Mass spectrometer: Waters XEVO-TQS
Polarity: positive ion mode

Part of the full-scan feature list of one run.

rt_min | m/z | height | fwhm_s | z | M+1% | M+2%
6.51 | 358.697 | 1.7e7 | 199 | - | - | -
6.51 | 686.243 | 1.3e7 | 184 | - | - | -
6.51 | 609.625 | 1.2e7 | 19 | - | - | -
6.53 | 760.491 | 1.3e7 | 231 | - | - | -
6.53 | 621.850 | 1.1e7 | 24 | - | - | -
6.53 | 356.457 | 1.1e7 | 7 | - | - | -
6.53 | 709.990 | 1.0e7 | 18 | - | - | -
6.53 | 488.133 | 9.7e6 | 20 | - | - | -
6.54 | 358.377 | 1.6e7 | 245 | - | - | -
6.54 | 356.713 | 1.4e7 | 168 | - | - | -
6.54 | 356.521 | 1.2e7 | 8 | - | - | -
6.56 | 760.683 | 1.3e7 | 49 | - | - | -
6.56 | 760.875 | 1.2e7 | 18 | - | - | -
6.56 | 800.431 | 1.1e7 | 16 | - | - | -
6.56 | 800.687 | 1.1e7 | 10 | - | - | -
6.56 | 622.426 | 9.9e6 | 12 | - | - | -
6.58 | 356.905 | 1.4e7 | 168 | - | - | -
6.58 | 760.619 | 1.3e7 | 51 | - | - | -
6.58 | 490.373 | 1.2e7 | 11 | - | - | -
6.58 | 542.414 | 1.1e7 | 6 | - | - | -
6.60 | 686.307 | 1.2e7 | 115 | - | - | -
6.60 | 577.876 | 1.2e7 | 46 | - | - | -
6.60 | 760.747 | 1.2e7 | 13 | - | - | -
6.63 | 401.907 | 1.1e7 | 5 | - | - | -
6.65 | 760.939 | 1.1e7 | 5 | - | - | -
6.65 | 761.067 | 1.1e7 | 38 | - | - | -
6.67 | 534.477 | 1.2e7 | 14 | - | - | -
6.67 | 145.131 | 1.1e7 | 29 | - | - | -
6.67 | 446.141 | 1.1e7 | 7 | - | - | -
6.67 | 665.952 | 1.0e7 | 7 | - | - | -
6.67 | 831.794 | 9.7e6 | 4 | - | - | -
6.69 | 609.689 | 1.2e7 | 50 | - | - | -
6.69 | 488.005 | 1.1e7 | 23 | - | - | -
6.72 | 610.137 | 1.3e7 | 24 | - | - | -
6.74 | 356.649 | 1.3e7 | 167 | - | - | -
6.74 | 610.265 | 1.2e7 | 19 | - | - | -
6.76 | 357.033 | 1.4e7 | 48 | - | - | -
6.76 | 757.355 | 1.2e7 | 57 | - | - | -
6.76 | 401.907 | 1.2e7 | 18 | - | - | -
6.76 | 161.584 | 9.3e6 | 7 | - | - | -
6.77 | 358.953 | 1.7e7 | 196 | - | - | -
6.79 | 666.336 | 1.1e7 | 20 | - | - | -
6.81 | 710.246 | 1.2e7 | 33 | - | - | -
6.81 | 445.949 | 1.1e7 | 18 | - | - | -
6.81 | 268.498 | 1.1e7 | 8 | - | - | -
6.81 | 709.798 | 1.1e7 | 8 | - | - | -
6.86 | 359.146 | 1.1e7 | 4 | - | - | -
6.86 | 356.521 | 1.0e7 | 6 | - | - | -
6.88 | 446.141 | 1.1e7 | 12 | - | - | -
6.88 | 357.097 | 1.0e7 | 6 | - | - | -
6.90 | 402.099 | 1.3e7 | 150 | - | - | -
6.90 | 800.047 | 1.1e7 | 14 | - | - | -
6.90 | 750.698 | 1.1e7 | 18 | - | - | -
6.90 | 534.541 | 9.5e6 | 10 | - | - | -
6.91 | 665.952 | 1.1e7 | 8 | - | - | -
6.93 | 666.208 | 1.1e7 | 25 | - | - | -
6.93 | 144.747 | 1.0e7 | 15 | - | - | -
6.95 | 402.035 | 1.2e7 | 48 | - | - | -
6.95 | 754.090 | 1.0e7 | 13 | - | - | -
6.97 | 799.791 | 1.2e7 | 20 | - | - | -
6.97 | 610.073 | 1.1e7 | 12 | - | - | -
6.97 | 760.875 | 1.1e7 | 5 | - | - | -
6.97 | 610.137 | 1.0e7 | 17 | - | - | -
6.97 | 750.570 | 1.0e7 | 12 | - | - | -
6.98 | 144.875 | 1.1e7 | 33 | - | - | -
7.00 | 799.983 | 1.1e7 | 19 | - | - | -
7.02 | 356.841 | 1.3e7 | 169 | - | - | -
7.02 | 356.585 | 1.1e7 | 23 | - | - | -
7.04 | 446.013 | 1.2e7 | 54 | - | - | -
7.04 | 761.003 | 1.1e7 | 12 | - | - | -
7.06 | 754.218 | 1.0e7 | 12 | - | - | -
7.07 | 710.438 | 1.2e7 | 11 | - | - | -
7.07 | 268.498 | 1.0e7 | 14 | - | - | -
7.09 | 239.818 | 1.3e7 | 168 | - | - | -
7.11 | 359.082 | 1.3e7 | 175 | - | - | -
7.11 | 402.163 | 1.3e7 | 225 | - | - | -
7.11 | 161.584 | 1.2e7 | 17 | - | - | -
7.11 | 341.605 | 1.1e7 | 15 | - | - | -
7.11 | 359.146 | 1.0e7 | 17 | - | - | -
7.13 | 267.410 | 1.7e7 | 182 | - | - | -
7.13 | 117.857 | 1.1e7 | 6 | - | - | -
7.14 | 446.077 | 1.3e7 | 59 | - | - | -
7.14 | 118.113 | 1.2e7 | 10 | - | - | -
7.14 | 757.355 | 9.9e6 | 12 | - | - | -
7.16 | 798.319 | 1.3e7 | 78 | - | - | -
7.16 | 709.925 | 1.3e7 | 143 | - | - | -
7.16 | 665.824 | 1.1e7 | 14 | - | - | -
7.18 | 799.855 | 1.1e7 | 8 | - | - | -
7.18 | 356.521 | 1.0e7 | 10 | - | - | -
7.18 | 357.033 | 1.0e7 | 15 | - | - | -
7.20 | 179.382 | 1.5e7 | 68 | - | - | -
7.23 | 401.907 | 1.1e7 | 24 | - | - | -
7.25 | 402.291 | 1.2e7 | 276 | - | - | -
7.25 | 144.875 | 1.2e7 | 76 | - | - | -
7.27 | 270.290 | 1.7e7 | 214 | - | - | -
7.27 | 269.394 | 1.5e7 | 196 | - | - | -
7.27 | 760.555 | 1.4e7 | 12 | - | - | -
7.28 | 145.131 | 1.1e7 | 26 | - | - | -
7.30 | 753.898 | 1.1e7 | 6 | - | - | -
7.30 | 445.821 | 1.1e7 | 38 | - | - | -
7.32 | 269.458 | 2.2e7 | 248 | - | - | -
7.32 | 459.839 | 9.0e6 | 10 | - | - | -
7.34 | 161.649 | 1.3e7 | 86 | - | - | -
7.34 | 710.310 | 1.3e7 | 50 | - | - | -
7.34 | 709.798 | 1.1e7 | 15 | - | - | -
7.34 | 622.490 | 1.0e7 | 8 | - | - | -
7.34 | 760.619 | 1.0e7 | 19 | - | - | -
7.36 | 144.683 | 1.1e7 | 12 | - | - | -
7.36 | 489.733 | 1.0e7 | 7 | - | - | -
7.37 | 144.939 | 1.1e7 | 112 | - | - | -
7.37 | 798.255 | 1.1e7 | 20 | - | - | -
7.39 | 161.584 | 1.1e7 | 14 | - | - | -
7.39 | 144.747 | 9.9e6 | 7 | - | - | -
7.39 | 760.875 | 9.8e6 | 14 | - | - | -
7.39 | 665.760 | 9.6e6 | 8 | - | - | -
7.41 | 145.067 | 1.1e7 | 11 | - | - | -
7.41 | 515.850 | 1.1e7 | 10 | - | - | -
7.43 | 760.747 | 1.1e7 | 8 | - | - | -
7.43 | 402.419 | 1.0e7 | 5 | - | - | -
7.44 | 709.990 | 1.3e7 | 150 | - | - | -
7.46 | 118.305 | 1.2e7 | 13 | - | - | -
7.48 | 341.605 | 1.2e7 | 38 | - | - | -
7.51 | 489.861 | 1.7e7 | 150 | - | - | -
7.51 | 490.501 | 1.3e7 | 30 | - | - | -
7.51 | 710.118 | 1.3e7 | 131 | - | - | -
7.51 | 750.634 | 1.3e7 | 108 | - | - | -
7.51 | 750.506 | 1.2e7 | 7 | - | - | -
7.51 | 402.355 | 1.1e7 | 23 | - | - | -
7.51 | 760.555 | 1.1e7 | 17 | - | - | -
7.51 | 401.843 | 9.6e6 | 7 | - | - | -
7.53 | 250.509 | 1.8e7 | 146 | - | - | -
7.53 | 341.733 | 1.3e7 | 74 | - | - | -
7.53 | 578.580 | 9.7e6 | 11 | - | - | -
7.55 | 252.941 | 2.3e7 | 175 | - | - | -
7.55 | 578.004 | 1.8e7 | 245 | - | - | -
7.55 | 621.850 | 1.5e7 | 139 | - | - | -
7.55 | 489.797 | 1.4e7 | 146 | - | - | -
7.55 | 490.437 | 1.4e7 | 139 | - | - | -
7.55 | 799.343 | 1.1e7 | 19 | - | - | -
7.57 | 250.637 | 2.1e7 | 174 | - | - | -
7.57 | 181.175 | 1.7e7 | 11 | - | - | -
7.57 | 180.855 | 1.6e7 | 11 | - | - | -
7.57 | 341.669 | 1.2e7 | 73 | - | - | -
7.57 | 489.733 | 1.0e7 | 6 | - | - | -
7.58 | 252.557 | 1.9e7 | 179 | - | - | -
7.58 | 362.730 | 1.0e7 | 8 | - | - | -
7.60 | 181.111 | 1.7e7 | 10 | - | - | -
7.60 | 180.663 | 1.4e7 | 10 | - | - | -
7.60 | 161.584 | 1.3e7 | 10 | - | - | -
7.60 | 709.798 | 9.3e6 | 5 | - | - | -
7.62 | 341.925 | 1.2e7 | 69 | - | - | -
7.62 | 534.541 | 1.1e7 | 24 | - | - | -
7.64 | 181.047 | 1.8e7 | 11 | - | - | -
7.64 | 750.890 | 1.5e7 | 170 | - | - | -
7.64 | 750.826 | 1.5e7 | 169 | - | - | -
7.64 | 445.821 | 1.2e7 | 88 | - | - | -
7.64 | 709.862 | 1.2e7 | 132 | - | - | -
7.64 | 341.797 | 1.2e7 | 95 | - | - | -
7.64 | 179.382 | 1.2e7 | 10 | - | - | -
7.64 | 710.502 | 1.0e7 | 13 | - | - | -
7.66 | 179.318 | 2.2e7 | 11 | - | - | -
7.66 | 180.919 | 1.8e7 | 11 | - | - | -
7.66 | 180.727 | 1.6e7 | 10 | - | - | -
7.66 | 180.599 | 1.2e7 | 10 | - | - | -
7.66 | 145.131 | 1.2e7 | 11 | - | - | -
7.66 | 341.477 | 1.1e7 | 30 | - | - | -
7.66 | 359.018 | 1.1e7 | 6 | - | - | -
7.67 | 534.029 | 2.0e7 | 236 | - | - | -
7.69 | 161.649 | 1.6e7 | 103 | - | - | -
7.73 | 666.400 | 1.3e7 | 105 | - | - | -
7.74 | 665.824 | 1.3e7 | 106 | - | - | -
7.74 | 797.999 | 1.1e7 | 12 | - | - | -
7.74 | 797.871 | 9.3e6 | 4 | - | - | -
7.76 | 118.113 | 1.7e7 | 113 | - | - | -
7.76 | 751.146 | 1.3e7 | 156 | - | - | -
7.76 | 751.210 | 1.3e7 | 97 | - | - | -
7.76 | 117.793 | 1.3e7 | 90 | - | - | -
7.76 | 751.274 | 1.2e7 | 92 | - | - | -
7.76 | 750.506 | 1.1e7 | 12 | - | - | -
7.76 | 754.410 | 1.1e7 | 83 | - | - | -
7.76 | 341.989 | 1.1e7 | 41 | - | - | -
7.76 | 753.898 | 1.1e7 | 10 | - | - | -
7.76 | 753.834 | 1.0e7 | 13 | - | - | -
7.76 | 402.483 | 9.9e6 | 18 | - | - | -
7.78 | 251.085 | 2.2e7 | 185 | - | - | -
7.78 | 118.049 | 1.9e7 | 126 | - | - | -
7.78 | 578.068 | 1.8e7 | 223 | - | - | -
7.78 | 578.196 | 1.8e7 | 235 | - | - | -
7.78 | 118.177 | 1.8e7 | 122 | - | - | -
7.78 | 117.985 | 1.7e7 | 111 | - | - | -
7.78 | 117.921 | 1.6e7 | 121 | - | - | -
7.78 | 117.857 | 1.6e7 | 109 | - | - | -
7.78 | 751.082 | 1.6e7 | 170 | - | - | -
7.78 | 118.305 | 1.5e7 | 90 | - | - | -
7.78 | 117.729 | 1.5e7 | 35 | - | - | -
7.78 | 750.762 | 1.5e7 | 119 | - | - | -
7.78 | 754.026 | 1.4e7 | 111 | - | - | -
7.78 | 750.698 | 1.4e7 | 134 | - | - | -
7.78 | 341.861 | 1.4e7 | 73 | - | - | -
7.78 | 751.338 | 1.3e7 | 36 | - | - | -
7.78 | 799.151 | 1.2e7 | 16 | - | - | -
7.78 | 799.279 | 1.1e7 | 7 | - | - | -
7.80 | 118.241 | 1.7e7 | 107 | - | - | -
7.80 | 401.843 | 9.9e6 | 16 | - | - | -
7.81 | 750.954 | 1.5e7 | 155 | - | - | -
7.81 | 446.269 | 1.3e7 | 133 | - | - | -
7.81 | 750.570 | 1.2e7 | 51 | - | - | -
7.81 | 487.813 | 1.1e7 | 14 | - | - | -
7.81 | 402.419 | 1.0e7 | 6 | - | - | -
7.81 | 341.413 | 9.9e6 | 7 | - | - | -
7.81 | 446.461 | 9.5e6 | 12 | - | - | -
7.83 | 251.149 | 2.0e7 | 193 | - | - | -
7.83 | 666.016 | 1.5e7 | 164 | - | - | -
7.83 | 754.154 | 1.2e7 | 129 | - | - | -
7.83 | 358.890 | 1.1e7 | 6 | - | - | -
7.85 | 145.131 | 1.0e7 | 18 | - | - | -
7.87 | 578.452 | 1.5e7 | 177 | - | - | -
7.87 | 252.429 | 1.4e7 | 104 | - | - | -
7.87 | 388.592 | 9.7e6 | 19 | - | - | -
7.88 | 250.765 | 2.3e7 | 179 | - | - | -
7.88 | 251.213 | 1.7e7 | 120 | - | - | -
7.88 | 341.477 | 1.2e7 | 21 | - | - | -
7.88 | 269.394 | 1.2e7 | 61 | - | - | -
7.88 | 710.502 | 1.0e7 | 4 | - | - | -
7.90 | 252.621 | 1.9e7 | 200 | - | - | -
7.90 | 534.477 | 1.5e7 | 134 | - | - | -
7.92 | 252.685 | 2.0e7 | 160 | - | - | -
7.92 | 622.234 | 1.9e7 | 211 | - | - | -
7.92 | 253.133 | 1.9e7 | 178 | - | - | -
7.92 | 686.243 | 9.9e6 | 10 | - | - | -
7.94 | 252.749 | 2.2e7 | 183 | - | - | -
7.94 | 161.905 | 1.8e7 | 241 | - | - | -
7.94 | 268.434 | 1.0e7 | 16 | - | - | -
7.95 | 267.410 | 1.2e7 | 47 | - | - | -
7.95 | 577.684 | 1.1e7 | 88 | - | - | -
7.95 | 799.279 | 9.5e6 | 8 | - | - | -
7.97 | 145.067 | 1.0e7 | 82 | - | - | -
7.97 | 797.871 | 1.0e7 | 10 | - | - | -
7.99 | 534.093 | 1.9e7 | 240 | - | - | -
7.99 | 402.035 | 1.3e7 | 116 | - | - | -
8.01 | 250.573 | 2.1e7 | 159 | - | - | -
8.01 | 666.144 | 1.6e7 | 178 | - | - | -
8.01 | 446.205 | 1.4e7 | 136 | - | - | -
8.01 | 145.003 | 1.0e7 | 65 | - | - | -
8.01 | 144.683 | 8.7e6 | 10 | - | - | -
8.03 | 666.080 | 1.7e7 | 143 | - | - | -
8.03 | 162.225 | 1.5e7 | 144 | - | - | -
8.03 | 710.054 | 1.5e7 | 181 | - | - | -
8.03 | 666.336 | 1.4e7 | 127 | - | - | -
8.03 | 446.397 | 1.2e7 | 74 | - | - | -
8.03 | 799.087 | 9.8e6 | 14 | - | - | -
8.03 | 358.633 | 9.7e6 | 13 | - | - | -
8.03 | 117.665 | 9.2e6 | 10 | - | - | -
8.04 | 252.493 | 1.6e7 | 166 | - | - | -
8.04 | 622.362 | 1.5e7 | 177 | - | - | -
8.04 | 754.218 | 1.2e7 | 108 | - | - | -
8.04 | 251.277 | 1.1e7 | 32 | - | - | -
8.04 | 685.539 | 1.0e7 | 7 | - | - | -
8.04 | 686.115 | 8.9e6 | 14 | - | - | -
8.06 | 250.445 | 1.6e7 | 144 | - | - | -
8.06 | 239.818 | 1.0e7 | 15 | - | - | -
8.06 | 685.795 | 1.0e7 | 11 | - | - | -
8.10 | 577.940 | 1.8e7 | 216 | - | - | -
8.10 | 253.197 | 1.7e7 | 144 | - | - | -
8.11 | 181.111 | 1.9e7 | 87 | - | - | -
8.11 | 622.106 | 1.8e7 | 212 | - | - | -
8.11 | 621.786 | 1.6e7 | 110 | - | - | -
8.11 | 446.077 | 1.4e7 | 92 | - | - | -
8.11 | 181.303 | 1.2e7 | 65 | - | - | -
8.11 | 253.261 | 1.0e7 | 41 | - | - | -
8.13 | 253.069 | 2.0e7 | 200 | - | - | -
8.13 | 489.989 | 1.6e7 | 162 | - | - | -
8.13 | 622.426 | 1.6e7 | 144 | - | - | -
8.13 | 622.490 | 1.4e7 | 101 | - | - | -
8.13 | 180.599 | 1.3e7 | 59 | - | - | -
8.13 | 446.013 | 1.3e7 | 114 | - | - | -
8.13 | 446.461 | 9.7e6 | 54 | - | - | -
8.15 | 161.777 | 1.8e7 | 217 | - | - | -
8.15 | 622.042 | 1.8e7 | 209 | - | - | -
8.15 | 445.757 | 1.2e7 | 69 | - | - | -
8.15 | 710.502 | 1.1e7 | 64 | - | - | -
8.15 | 118.369 | 1.1e7 | 22 | - | - | -
8.17 | 622.618 | 1.2e7 | 60 | - | - | -
8.17 | 341.989 | 1.0e7 | 10 | - | - | -
8.17 | 362.730 | 9.5e6 | 7 | - | - | -
8.18 | 253.005 | 2.2e7 | 197 | - | - | -
8.18 | 534.349 | 1.7e7 | 215 | - | - | -
8.18 | 798.255 | 1.5e7 | 87 | - | - | -
8.18 | 665.952 | 1.4e7 | 125 | - | - | -
8.18 | 402.355 | 1.1e7 | 93 | - | - | -
8.18 | 710.566 | 9.8e6 | 10 | - | - | -
8.20 | 268.434 | 1.2e7 | 7 | - | - | -
8.20 | 753.898 | 1.1e7 | 71 | - | - | -
8.20 | 358.825 | 1.0e7 | 18 | - | - | -
8.20 | 533.645 | 1.0e7 | 57 | - | - | -
8.20 | 445.693 | 9.5e6 | 52 | - | - | -
8.20 | 359.018 | 9.0e6 | 5 | - | - | -
8.22 | 799.151 | 9.8e6 | 10 | - | - | -
8.22 | 487.749 | 9.4e6 | 6 | - | - | -
8.24 | 250.381 | 1.1e7 | 7 | - | - | -
8.26 | 446.333 | 1.3e7 | 106 | - | - | -
8.26 | 534.541 | 1.2e7 | 60 | - | - | -
8.27 | 578.516 | 1.3e7 | 103 | - | - | -
8.27 | 164.081 | 9.1e6 | 13 | - | - | -
8.29 | 162.161 | 1.9e7 | 271 | - | - | -
8.29 | 162.097 | 1.9e7 | 213 | - | - | -
8.29 | 161.841 | 1.9e7 | 219 | - | - | -
8.29 | 161.969 | 1.8e7 | 243 | - | - | -
8.29 | 622.554 | 1.3e7 | 86 | - | - | -
8.29 | 446.525 | 7.7e6 | 7 | - | - | -
8.31 | 180.919 | 1.7e7 | 85 | - | - | -
8.31 | 621.978 | 1.6e7 | 176 | - | - | -
8.31 | 533.773 | 1.5e7 | 155 | - | - | -
8.31 | 180.727 | 1.5e7 | 83 | - | - | -
8.31 | 798.127 | 1.3e7 | 94 | - | - | -
8.31 | 402.419 | 1.1e7 | 66 | - | - | -
8.31 | 164.209 | 8.8e6 | 22 | - | - | -
8.33 | 578.388 | 1.7e7 | 188 | - | - | -
8.33 | 665.888 | 1.5e7 | 140 | - | - | -
8.33 | 180.663 | 1.3e7 | 82 | - | - | -
8.33 | 798.191 | 1.2e7 | 102 | - | - | -
8.33 | 578.644 | 1.1e7 | 44 | - | - | -
8.33 | 797.871 | 9.9e6 | 56 | - | - | -
8.34 | 490.117 | 1.6e7 | 196 | - | - | -
8.34 | 577.812 | 1.6e7 | 154 | - | - | -
8.34 | 117.729 | 1.2e7 | 47 | - | - | -
8.34 | 710.438 | 1.2e7 | 72 | - | - | -
8.36 | 181.047 | 1.8e7 | 87 | - | - | -
8.36 | 401.971 | 1.2e7 | 136 | - | - | -
8.36 | 709.798 | 1.2e7 | 74 | - | - | -
8.36 | 401.779 | 8.9e6 | 21 | - | - | -
8.36 | 799.215 | 8.7e6 | 7 | - | - | -
8.38 | 181.175 | 1.7e7 | 87 | - | - | -
8.38 | 666.272 | 1.5e7 | 144 | - | - | -
8.38 | 489.733 | 1.3e7 | 89 | - | - | -
8.38 | 759.275 | 8.8e6 | 19 | - | - | -
8.40 | 161.584 | 1.3e7 | 77 | - | - | -
8.40 | 163.889 | 1.0e7 | 37 | - | - | -
8.40 | 577.620 | 8.1e6 | 8 | - | - | -
8.41 | 533.965 | 1.9e7 | 224 | - | - | -
8.41 | 445.949 | 1.3e7 | 132 | - | - | -
8.41 | 162.289 | 1.3e7 | 114 | - | - | -
8.43 | 162.033 | 1.9e7 | 239 | - | - | -
8.43 | 754.090 | 1.2e7 | 104 | - | - | -
8.43 | 163.825 | 1.2e7 | 39 | - | - | -
8.45 | 489.925 | 1.5e7 | 161 | - | - | -
8.45 | 799.087 | 1.1e7 | 17 | - | - | -
8.45 | 753.770 | 1.0e7 | 39 | - | - | -
8.45 | 161.520 | 9.8e6 | 14 | - | - | -
8.45 | 358.633 | 8.6e6 | 7 | - | - | -
8.45 | 797.743 | 7.9e6 | 7 | - | - | -
8.47 | 798.319 | 1.3e7 | 115 | - | - | -
8.48 | 534.221 | 1.9e7 | 251 | - | - | -
8.48 | 161.713 | 1.7e7 | 175 | - | - | -
8.48 | 534.605 | 9.9e6 | 52 | - | - | -
8.48 | 622.682 | 8.5e6 | 17 | - | - | -
8.50 | 622.170 | 1.8e7 | 211 | - | - | -
8.50 | 578.260 | 1.8e7 | 220 | - | - | -
8.50 | 798.063 | 1.2e7 | 86 | - | - | -
8.50 | 164.145 | 1.0e7 | 24 | - | - | -
8.52 | 666.528 | 1.1e7 | 68 | - | - | -
8.56 | 533.709 | 1.3e7 | 129 | - | - | -
8.56 | 446.525 | 9.3e6 | 11 | - | - | -
8.57 | 577.876 | 1.7e7 | 152 | - | - | -
8.57 | 621.914 | 1.5e7 | 154 | - | - | -
8.57 | 490.373 | 1.5e7 | 147 | - | - | -
8.57 | 163.953 | 1.1e7 | 31 | - | - | -
8.57 | 150.317 | 9.2e6 | 14 | - | - | -
8.57 | 145.195 | 8.2e6 | 16 | - | - | -
8.57 | 751.402 | 8.2e6 | 8 | - | - | -
8.59 | 750.570 | 7.8e6 | 10 | - | - | -
8.61 | 534.285 | 1.8e7 | 231 | - | - | -
8.61 | 685.987 | 9.7e6 | 23 | - | - | -
8.61 | 577.620 | 9.7e6 | 20 | - | - | -
8.61 | 459.775 | 7.9e6 | 7 | - | - | -
8.61 | 759.595 | 7.4e6 | 10 | - | - | -
8.63 | 754.282 | 1.3e7 | 111 | - | - | -
8.63 | 358.505 | 8.2e6 | 10 | - | - | -
8.64 | 754.538 | 8.9e6 | 6 | - | - | -
8.64 | 144.683 | 8.5e6 | 17 | - | - | -
8.64 | 754.602 | 7.7e6 | 8 | - | - | -
8.66 | 490.181 | 1.6e7 | 176 | - | - | -
8.66 | 534.413 | 1.6e7 | 187 | - | - | -
8.66 | 710.246 | 1.4e7 | 125 | - | - | -
8.66 | 118.369 | 9.8e6 | 20 | - | - | -
8.66 | 760.171 | 8.4e6 | 8 | - | - | -
8.68 | 534.157 | 1.9e7 | 215 | - | - | -
8.68 | 533.837 | 1.8e7 | 204 | - | - | -
8.68 | 533.901 | 1.7e7 | 195 | - | - | -
8.68 | 490.309 | 1.6e7 | 192 | - | - | -
8.68 | 753.834 | 1.0e7 | 56 | - | - | -
8.70 | 490.053 | 1.7e7 | 195 | - | - | -
8.70 | 666.208 | 1.6e7 | 129 | - | - | -
8.70 | 798.895 | 9.7e6 | 20 | - | - | -
8.70 | 666.720 | 8.4e6 | 11 | - | - | -
8.71 | 710.182 | 1.5e7 | 181 | - | - | -
8.71 | 621.722 | 1.3e7 | 98 | - | - | -
8.71 | 402.483 | 9.1e6 | 39 | - | - | -
8.73 | 710.374 | 1.3e7 | 108 | - | - | -
8.73 | 150.253 | 1.0e7 | 43 | - | - | -
